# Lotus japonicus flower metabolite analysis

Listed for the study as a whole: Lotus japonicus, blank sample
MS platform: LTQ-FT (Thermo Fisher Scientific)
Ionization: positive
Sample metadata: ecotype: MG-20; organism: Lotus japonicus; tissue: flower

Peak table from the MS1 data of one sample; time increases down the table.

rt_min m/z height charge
40.59 917.184 2.0e4 -
40.59 249.205 1.3e4 -
40.59 468.081 1.2e4 -
40.59 1365.788 1.0e4 -
40.59 916.650 5.0e3 -
40.59 1346.238 5.0e3 -
40.61 1367.293 1.9e4 -
40.61 981.160 1.6e4 -
40.61 451.111 1.5e4 -
40.61 952.130 8.0e3 -
40.61 914.203 6.9e3 1
40.61 488.594 6.3e3 -
40.61 449.092 5.2e3 -
40.62 1383.258 2.0e4 1
40.62 266.232 1.4e4 -
40.62 898.234 4.3e3 -
40.64 249.205 1.5e4 -
40.64 533.060 7.5e3 -
40.64 921.166 7.2e3 -
40.65 449.001 2.6e3 -
40.69 563.176 1.1e4 -
40.72 665.282 1.9e4 1
40.72 854.369 1.7e4 1
40.72 295.267 5.1e3 -
40.72 252.216 4.2e3 -
40.72 328.233 3.4e3 -
40.74 1188.523 4.6e3 -
40.74 1174.505 3.4e3 -
40.75 266.232 1.3e4 -
40.75 783.312 4.1e3 -
40.75 844.265 4.1e3 -
40.75 250.209 3.0e3 -
40.77 577.119 8.4e3 -
40.77 223.436 2.8e3 -
40.78 463.124 6.5e3 -
40.78 224.185 3.0e3 -
40.78 1023.335 2.7e3 -
40.84 797.327 3.9e3 -
40.84 622.234 3.8e3 -
40.84 344.227 3.5e3 -
40.87 493.134 2.0e4 1
40.87 760.323 1.0e4 1
40.87 252.216 4.6e3 -
40.89 284.206 4.0e3 -
40.89 391.284 2.4e3 -
40.89 239.148 2.3e3 -
40.92 295.267 4.1e3 -
40.92 1002.379 3.1e3 -
40.92 1406.551 2.8e3 -
40.94 476.249 3.5e3 -
41.00 294.263 1.9e4 -
41.00 667.297 1.3e4 1
41.00 897.209 6.0e3 -
41.00 271.188 6.0e3 -
41.00 317.065 5.4e3 -
41.00 582.348 4.3e3 -
41.02 828.291 1.2e4 -
41.04 284.207 4.8e3 -
41.07 533.060 6.2e3 -
41.07 914.201 3.9e3 -
41.08 249.205 1.6e4 -
41.08 536.234 1.4e4 -
41.08 665.281 1.1e4 -
41.08 980.415 4.7e3 -
41.10 647.158 6.1e3 -
41.12 625.176 1.1e4 1
41.13 249.204 7.1e3 -
41.13 1108.485 6.2e3 -
41.17 267.235 2.7e3 -
41.18 612.192 1.8e4 1
41.18 617.147 5.3e3 -
41.18 595.166 4.4e3 -
41.18 787.183 3.1e3 -
41.23 565.119 5.1e3 -
41.23 252.217 4.1e3 -
41.25 284.206 4.8e3 -
41.27 657.179 7.0e3 -
41.29 635.197 4.2e3 -
41.31 1189.490 2.9e3 -
41.31 719.149 2.8e3 -
41.32 575.268 6.5e3 -
41.32 916.402 5.8e3 -
41.32 689.279 3.9e3 -
41.32 1206.519 2.7e3 -
41.34 1122.502 7.0e3 -
41.34 300.201 3.4e3 -
41.36 553.285 1.0e4 -
41.36 1109.488 5.2e3 -
41.36 667.279 3.0e3 -
41.36 256.175 2.5e3 -
41.37 391.284 3.7e3 -
41.37 267.235 2.6e3 -
41.39 570.299 3.9e3 -
41.41 541.214 5.7e3 -
41.41 854.368 5.2e3 -
41.41 484.311 4.2e3 -
41.41 224.185 2.9e3 -
41.41 250.209 2.4e3 -
41.42 630.370 2.7e3 -
41.44 1403.538 6.7e3 -
41.44 284.206 4.3e3 -
41.44 998.384 3.6e3 -
41.45 1406.551 1.2e4 1
41.47 700.281 1.2e4 1
41.47 1389.523 9.5e3 1
41.47 271.188 5.2e3 -
41.47 665.282 4.8e3 -
41.47 252.217 4.4e3 -
41.47 716.291 4.2e3 -
41.52 1375.511 5.9e3 -
41.52 1392.535 5.8e3 1
41.52 240.180 2.7e3 -
41.54 223.439 3.5e3 -
41.55 864.442 3.2e3 -
41.57 634.185 6.8e3 -
41.57 449.108 6.8e3 -
41.57 494.332 6.5e3 -
41.57 344.228 3.9e3 -
41.59 612.204 1.2e4 -
41.59 629.214 4.1e3 -
41.59 388.254 2.7e3 -
41.61 950.328 3.4e3 -
41.61 328.233 3.3e3 -
41.62 1042.390 4.2e3 -
41.62 1123.502 3.6e3 -
41.62 980.378 2.8e3 -
41.64 624.228 1.1e4 -
41.64 985.373 4.3e3 -
41.66 963.390 6.3e3 -
41.67 344.228 4.0e3 -
41.72 850.313 4.4e3 -
41.72 1221.990 2.6e3 -
41.74 207.158 6.0e3 -
41.76 1006.353 7.9e3 1
41.76 980.432 2.7e3 -
41.77 723.341 7.1e3 -
41.77 1268.632 4.0e3 -
41.79 820.380 1.1e4 -
41.81 570.226 4.1e3 -
41.82 224.185 1.5e4 -
41.82 249.205 1.3e4 -
41.84 252.216 1.4e4 -
41.84 803.354 5.8e3 -
41.84 703.278 4.9e3 -
41.84 821.382 4.7e3 -
41.84 224.184 3.7e3 -
41.86 768.328 1.3e4 1
41.86 465.103 7.7e3 -
41.86 223.437 4.3e3 -
41.87 207.159 1.3e4 -
41.89 419.090 8.1e3 -
41.92 229.141 3.1e3 -
41.94 419.108 3.1e3 -
41.94 419.080 2.9e3 -
41.95 1042.392 4.3e3 -
41.97 854.184 6.2e3 -
41.97 859.140 6.0e3 -
41.97 1340.625 5.7e3 -
41.98 701.359 1.1e4 -
42.00 438.071 6.5e3 -
42.00 921.137 6.2e3 -
42.00 723.342 5.3e3 -
42.02 1339.619 6.7e3 -
42.02 503.049 5.5e3 -
42.02 837.187 4.4e3 -
42.03 441.072 2.5e3 -
42.05 1014.468 5.4e3 -
42.05 223.439 2.9e3 -
42.05 388.254 2.4e3 -
42.06 295.267 3.3e3 -
42.08 1267.633 1.2e4 1
42.10 266.232 1.3e4 -
42.13 294.264 1.6e4 -
42.13 207.159 5.8e3 -
42.15 535.108 3.7e3 -
42.17 266.232 1.3e4 -
42.17 753.318 4.5e3 -
42.17 1121.997 3.2e3 -
42.18 582.275 8.5e3 -
42.18 630.368 2.7e3 -
42.20 295.267 4.1e3 -
42.20 688.242 3.8e3 -
42.20 300.201 3.3e3 -
42.23 224.185 4.2e3 -
42.23 267.235 2.5e3 -
42.25 628.317 6.9e3 -
42.26 652.224 1.2e4 -
42.26 570.312 7.5e3 -
42.26 1121.573 5.8e3 1
42.28 1270.614 9.5e3 -
42.30 344.228 3.7e3 -
42.31 284.206 4.3e3 -
42.33 1269.612 1.2e4 -
42.33 1271.619 3.7e3 -
42.33 388.254 3.2e3 -
42.33 328.232 2.8e3 -
42.35 441.238 4.5e3 -
42.38 436.290 1.3e4 1
42.38 854.546 8.9e3 1
42.38 419.257 7.9e3 1
42.38 1028.483 4.6e3 1
42.40 859.502 7.7e3 1
42.40 636.290 3.6e3 -
42.42 401.253 1.2e4 -
42.42 224.185 6.5e3 -
42.42 419.269 4.7e3 -
42.42 300.201 3.7e3 -
42.42 250.209 2.7e3 -
42.43 503.216 6.6e3 -
42.47 886.361 9.9e3 1
42.48 224.186 5.0e3 -
42.53 888.320 3.1e3 -
42.55 294.263 1.8e4 -
42.55 520.275 2.8e3 -
42.56 271.188 4.8e3 -
42.58 1004.417 2.8e3 -
42.62 1321.985 2.3e3 -
42.65 502.265 1.0e4 -
42.65 271.188 4.4e3 -
42.65 388.254 2.7e3 -
42.67 668.349 9.8e3 -
42.68 475.237 3.1e3 -
42.68 633.311 2.5e3 -
42.68 327.201 2.4e3 -
42.72 479.189 4.1e3 -
42.72 458.210 2.7e3 -
42.73 474.233 1.5e4 -
42.73 252.216 7.7e3 -
42.73 894.375 5.2e3 1
42.73 300.201 3.0e3 -
42.77 457.207 8.0e3 -
42.80 284.206 4.1e3 -
42.83 522.291 9.2e3 -
42.85 447.092 3.1e3 -
42.87 391.284 3.2e3 -
42.90 716.370 9.2e3 1
42.90 271.188 6.2e3 -
42.92 688.242 3.6e3 -
42.92 995.296 2.8e3 -
42.94 732.328 5.2e3 -
42.97 252.216 8.4e3 -
42.97 1123.483 3.4e3 -
42.97 953.407 2.6e3 -
42.99 449.108 1.1e4 1
42.99 266.232 1.1e4 -
42.99 1375.617 7.2e3 1
42.99 1370.661 7.1e3 -
42.99 943.524 5.3e3 1
42.99 391.284 3.8e3 -
42.99 918.301 3.5e3 -
42.99 240.180 2.8e3 -
42.99 388.254 2.5e3 -
43.01 733.332 2.3e3 -
43.02 685.833 1.2e4 2
43.02 580.333 6.6e3 -
43.02 585.289 3.4e3 -
43.04 572.328 6.3e3 -
43.04 1371.666 5.7e3 -
43.04 804.307 4.4e3 -
43.06 294.263 1.9e4 1
43.06 266.232 1.3e4 -
43.07 476.249 1.7e4 1
43.07 1012.452 1.0e4 1
43.07 760.396 6.9e3 -
43.07 812.296 6.5e3 -
43.07 481.204 4.3e3 -
43.07 207.159 3.8e3 -
43.07 743.369 3.4e3 -
43.07 1030.464 3.2e3 -
43.07 520.275 3.1e3 -
43.07 391.284 3.1e3 -
43.09 714.224 9.6e3 -
43.09 328.233 4.4e3 -
43.09 344.228 3.9e3 -
43.11 284.206 4.7e3 -
43.12 239.148 2.8e3 -
43.14 249.204 7.1e3 -
43.14 1027.471 5.6e3 -
43.14 460.226 4.8e3 -
43.15 508.312 7.9e3 -
43.17 271.188 5.3e3 -
43.17 267.235 2.4e3 -
43.22 1289.578 5.2e3 -
43.22 858.281 3.5e3 -
43.24 441.246 8.5e3 -
43.24 301.068 6.3e3 -
43.24 344.228 5.0e3 -
43.25 787.359 1.8e4 -
43.27 1026.467 1.1e4 -
43.27 809.341 1.0e4 -
43.27 1002.401 1.0e4 -
43.27 1002.249 6.0e3 1
43.27 1023.206 5.9e3 -
43.27 436.283 3.2e3 -
43.28 510.150 1.8e4 1
43.28 1007.242 1.4e4 1
43.28 577.086 6.8e3 -
43.28 331.077 5.5e3 -
43.28 1254.554 5.3e3 -
43.30 252.216 6.0e3 -
43.32 974.386 9.8e3 -
43.32 224.185 5.0e3 -
43.33 977.230 1.7e4 1
43.33 788.363 6.0e3 -
43.33 1255.554 4.7e3 -
43.35 947.220 1.1e4 -
43.36 301.070 1.9e4 1
43.36 944.375 1.7e4 1
43.36 266.232 1.4e4 -
43.36 487.215 1.3e4 -
43.38 485.105 2.0e4 1
43.38 1275.600 1.4e4 1
43.38 547.076 6.3e3 -
43.38 463.123 4.1e3 -
43.38 485.096 3.2e3 -
43.40 465.233 1.0e4 -
43.40 1253.551 9.7e3 -
43.40 1270.642 9.5e3 -
43.40 967.343 6.3e3 -
43.40 946.486 6.1e3 -
43.40 447.222 6.0e3 -
43.40 942.229 3.6e3 -
43.41 249.205 1.6e4 -
43.45 391.283 3.0e3 -
43.46 1239.601 1.5e4 1
43.46 328.232 4.0e3 -
43.48 271.187 4.8e3 -
43.51 580.333 8.1e3 -
43.51 223.440 2.6e3 -
43.53 560.233 1.3e4 1
43.54 679.297 1.6e4 1
43.56 294.264 1.2e4 -
43.58 223.438 2.9e3 -
43.61 284.206 5.0e3 -
43.61 391.284 3.5e3 -
43.63 771.213 1.2e4 1
43.63 876.292 9.1e3 1
43.63 295.267 3.7e3 -
43.64 252.216 5.6e3 -
43.64 271.187 4.6e3 -
43.64 224.185 3.4e3 -
43.66 1230.478 4.2e3 -
43.66 1213.454 4.1e3 -
43.68 295.266 2.7e3 -
43.69 267.235 2.4e3 -
43.71 368.191 7.4e3 -
43.73 1122.578 3.3e3 -
43.74 449.108 1.0e4 -
43.76 804.308 4.8e3 -
43.78 1239.601 1.4e4 1
43.78 644.348 4.3e3 -
43.78 295.267 4.2e3 -
43.78 696.307 2.7e3 -
43.78 1027.473 2.4e3 -
43.79 271.187 5.0e3 -
43.79 1121.574 4.5e3 -
43.79 795.344 3.3e3 -
43.79 984.459 2.5e3 -
43.83 295.267 3.7e3 -
43.85 716.370 5.4e3 -
43.85 578.159 4.6e3 -
43.85 1013.454 2.7e3 -
43.86 1107.559 1.9e4 1
43.86 802.291 7.8e3 -
43.86 1227.469 7.7e3 1
43.86 252.216 6.6e3 -
43.86 1244.495 5.3e3 1
43.86 207.159 3.7e3 -
43.88 570.239 1.3e4 1
43.88 1129.397 4.8e3 -
43.90 433.105 1.5e4 -
43.90 560.233 4.7e3 -
43.91 520.275 3.9e3 -
43.93 666.285 9.1e3 -
43.93 391.284 3.0e3 -
43.94 558.091 5.0e3 -
43.94 433.123 2.7e3 -
43.96 865.218 1.2e4 -
43.96 517.065 3.0e3 -
43.98 455.095 1.3e4 -
43.98 252.216 6.2e3 -
43.98 344.227 4.5e3 -
43.98 436.290 3.1e3 -
43.99 300.201 4.7e3 -
43.99 919.138 4.4e3 -
44.01 949.169 7.2e3 -
44.01 271.188 6.9e3 -
44.01 866.221 4.9e3 -
44.02 530.260 8.4e3 -
44.02 1009.257 3.6e3 -
44.04 1042.390 4.8e3 1
44.04 287.055 4.3e3 -
44.07 437.143 2.6e3 -
44.09 284.206 4.3e3 -
44.11 1237.621 2.0e4 1
44.11 249.206 1.6e4 -
44.11 252.217 6.2e3 -
44.11 1012.452 4.9e3 -
44.11 223.438 2.5e3 -
44.12 594.312 8.8e3 -
